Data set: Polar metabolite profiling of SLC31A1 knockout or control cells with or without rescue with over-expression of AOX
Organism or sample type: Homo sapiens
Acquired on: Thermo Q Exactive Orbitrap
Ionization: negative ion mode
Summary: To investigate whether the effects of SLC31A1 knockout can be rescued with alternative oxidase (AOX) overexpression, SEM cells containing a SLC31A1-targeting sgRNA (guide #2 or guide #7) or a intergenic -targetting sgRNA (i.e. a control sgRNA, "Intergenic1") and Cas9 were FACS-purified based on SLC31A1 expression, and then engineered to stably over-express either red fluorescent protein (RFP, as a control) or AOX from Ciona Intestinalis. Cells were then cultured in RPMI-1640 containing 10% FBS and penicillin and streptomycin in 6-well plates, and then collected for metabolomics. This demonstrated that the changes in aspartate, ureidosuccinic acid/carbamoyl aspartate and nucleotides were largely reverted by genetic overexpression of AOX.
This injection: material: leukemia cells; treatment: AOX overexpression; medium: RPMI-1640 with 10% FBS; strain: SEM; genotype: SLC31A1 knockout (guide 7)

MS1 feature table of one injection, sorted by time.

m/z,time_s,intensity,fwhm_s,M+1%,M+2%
483.023,144,2.0e5,27,25,-
123.010,144,1.8e5,8,-,-
178.034,144,1.1e5,20,-,-
137.072,144,8.8e4,9,-,-
381.059,144,8.7e4,15,-,-
193.017,144,8.2e4,14,-,-
194.007,144,7.7e4,14,-,-
168.984,144,7.4e4,11,-,-
179.035,144,7.3e4,11,-,-
149.036,145,1.3e6,32,-,-
178.984,145,3.9e5,18,-,-
380.056,145,3.6e5,17,-,-
497.093,145,1.5e5,15,29,-
167.046,145,1.3e5,36,-,-
122.044,145,1.1e5,20,-,-
185.119,145,8.2e4,8,-,-
469.957,145,7.6e4,8,-,-
135.062,147,3.5e5,21,-,-
135.098,147,1.6e5,18,-,-
347.018,147,9.8e4,18,-,-
180.999,147,7.7e4,8,-,-
396.034,148,7.7e4,24,-,-
171.999,148,1.4e6,20,-,-
261.937,148,6.8e5,15,-,-
147.057,148,5.3e5,33,-,-
148.988,148,3.6e5,18,-,-
135.051,148,3.3e5,8,-,-
128.009,148,2.0e5,12,-,-
123.010,148,1.7e5,5,-,-
166.015,148,1.2e5,84,-,-
145.051,148,1.2e5,9,-,-
419.004,148,9.8e4,29,13,-
179.059,148,8.9e4,8,-,-
126.012,150,5.6e5,17,-,-
192.067,150,1.8e5,15,-,-
150.044,150,1.6e5,27,-,-
413.943,150,1.2e5,15,9,-
348.978,150,9.7e4,8,-,-
117.046,150,9.7e4,30,-,-
223.980,150,8.5e4,26,-,-
139.051,150,8.3e4,6,-,-
116.014,150,8.3e4,15,-,-
429.023,150,7.5e4,12,-,-
135.046,150,7.2e4,17,-,-
722.517,150,7.1e4,14,-,-
171.005,151,3.4e5,14,-,-
209.003,151,1.3e5,49,-,-
260.050,151,8.7e4,11,-,-
95.025,151,8.0e4,17,-,-
113.024,153,4.2e5,54,-,-
150.039,153,1.0e5,24,-,-
150.998,153,9.6e4,6,-,-
169.087,153,9.3e4,18,-,-
173.002,153,9.3e4,12,-,-
167.083,153,9.1e4,23,-,-
229.024,153,8.8e4,24,-,-
163.052,154,4.4e5,33,-,-
151.998,154,2.7e5,63,-,-
180.996,154,2.7e5,60,-,-
468.954,154,2.6e5,34,-,-
334.018,154,2.0e5,30,-,-
247.073,154,1.8e5,18,-,-
259.034,154,1.7e5,24,-,-
149.043,154,1.7e5,20,-,-
588.052,154,1.4e5,14,-,-
649.989,154,1.0e5,19,-,-
191.047,154,1.0e5,14,-,-
112.040,154,1.0e5,26,-,-
119.025,154,9.4e4,29,-,-
222.972,154,9.3e4,18,-,-
147.067,154,8.9e4,6,-,-
194.006,154,8.6e4,8,-,-
290.061,154,7.5e4,23,-,-
364.062,155,1.5e6,24,17,4
349.009,155,1.8e5,18,-,-
242.013,156,6.8e5,34,-,-
193.062,156,3.5e5,48,-,-
847.008,156,2.8e5,12,30,-
454.969,156,2.7e5,33,-,-
449.971,156,2.0e5,46,-,-
347.035,156,1.6e5,18,-,-
174.997,156,1.5e5,45,-,-
130.017,156,1.4e5,42,-,-
204.052,156,1.1e5,15,-,-
180.013,156,1.0e5,19,-,-
276.988,156,1.0e5,33,-,-
668.970,156,9.5e4,19,-,-
121.998,156,9.4e4,8,-,-
193.017,156,9.4e4,6,-,-
742.543,156,9.1e4,15,-,-
172.958,156,8.8e4,9,-,-
442.933,156,7.8e4,28,-,-
163.077,156,7.6e4,14,-,-
407.002,157,2.4e5,24,-,-
123.011,157,2.0e5,7,-,-
178.930,157,1.8e5,12,-,-
382.006,157,1.8e5,21,-,-
284.268,157,1.7e5,8,-,-
310.003,157,1.5e5,18,-,-
243.017,157,1.4e5,7,-,-
173.018,157,1.2e5,35,-,-
224.987,157,9.8e4,33,-,-
335.009,157,9.7e4,17,-,-
233.155,157,8.0e4,15,-,-
257.981,157,7.7e4,6,-,-
178.984,159,5.3e5,15,-,-
223.980,159,1.1e5,9,-,-
185.082,159,9.2e4,13,-,-
135.098,159,8.5e4,12,-,-
122.003,160,7.8e5,70,-,-
647.992,160,7.4e5,31,-,-
101.061,160,5.4e5,33,-,-
83.014,160,5.2e5,40,-,-
397.948,160,3.5e5,18,-,-
190.055,160,2.8e5,12,-,-
166.985,160,1.9e5,63,-,-
148.947,160,1.7e5,12,-,-
734.010,160,1.1e5,10,-,-
102.002,160,1.1e5,6,-,-
120.995,160,1.1e5,9,-,-
192.013,160,1.1e5,32,-,-
212.003,160,1.1e5,22,-,-
163.985,160,1.0e5,28,-,-
822.586,160,9.0e4,7,-,-
248.080,160,7.6e4,12,-,-
249.150,160,7.1e4,4,-,-
339.030,161,4.0e5,21,18,-
408.981,161,1.5e5,16,-,-
222.972,161,1.0e5,22,-,-
223.986,162,1.2e6,56,-,-
195.004,162,7.9e5,74,-,-
133.995,162,3.8e5,52,-,-
137.036,162,3.0e5,61,-,-
533.992,162,2.9e5,12,-,-
124.003,162,2.3e5,64,-,-
425.996,162,2.1e5,31,-,-
84.009,162,1.7e5,25,-,-
522.083,162,1.5e5,24,-,-
792.546,162,1.2e5,9,-,-
191.047,162,1.1e5,15,-,-
194.007,162,1.1e5,13,-,-
96.009,162,1.1e5,6,-,-
187.098,162,8.7e4,13,-,-
147.987,162,8.0e4,10,-,-
751.555,162,7.9e4,21,-,-
563.021,163,1.6e5,20,-,-
224.978,163,6.5e5,51,-,-
148.988,163,3.6e5,16,-,-
253.047,163,2.3e5,49,-,-
118.030,163,1.9e5,36,-,-
176.029,163,1.4e5,63,-,-
240.052,163,1.3e5,3,-,-
122.033,163,1.1e5,16,-,-
415.008,163,9.0e4,22,14,-
534.996,163,7.4e4,16,-,-
354.030,163,7.3e4,10,-,-
157.051,163,7.1e4,7,-,-
121.030,165,1.0e6,12,-,-
87.009,165,4.7e5,27,-,-
178.985,165,4.6e5,19,-,-
178.999,165,4.0e5,13,-,-
144.030,165,2.7e5,25,-,-
72.009,165,1.1e5,10,-,-
185.155,165,9.6e4,15,-,-
131.035,165,9.4e4,75,-,-
152.035,165,9.1e4,10,-,-
145.051,165,7.9e4,9,-,-
154.088,165,7.4e4,16,-,-
353.050,166,2.1e5,16,-,-
225.041,166,8.1e4,6,-,-
99.045,166,7.8e4,9,-,-
179.000,168,4.0e5,13,-,-
149.000,168,3.6e5,15,-,-
179.056,168,2.3e5,30,-,-
399.058,168,9.0e4,15,-,-
789.554,168,8.5e4,10,-,-
224.003,168,7.6e4,4,-,-
121.030,169,9.9e5,24,-,-
179.989,169,3.9e5,66,-,-
179.003,169,1.7e5,7,-,-
89.027,169,1.1e5,19,-,-
136.041,169,1.1e5,31,-,-
139.051,169,9.6e4,12,-,-
491.884,169,9.3e4,28,-,-
209.057,171,4.8e5,36,-,-
213.982,171,1.0e5,13,-,-
333.092,171,9.4e4,15,-,-
173.018,171,8.1e4,7,-,-
366.971,172,3.6e5,19,-,-
257.031,172,4.5e5,15,-,-
178.986,172,3.7e5,7,-,-
378.988,172,2.4e5,21,-,-
146.025,172,1.0e5,9,-,-
254.051,172,7.7e4,4,-,-
114.020,172,7.6e4,9,-,-
490.882,174,4.4e5,31,-,-
320.974,174,2.2e5,14,-,-
335.018,174,2.0e5,38,-,-
149.042,174,1.8e5,34,-,-
73.029,174,1.2e5,10,-,-
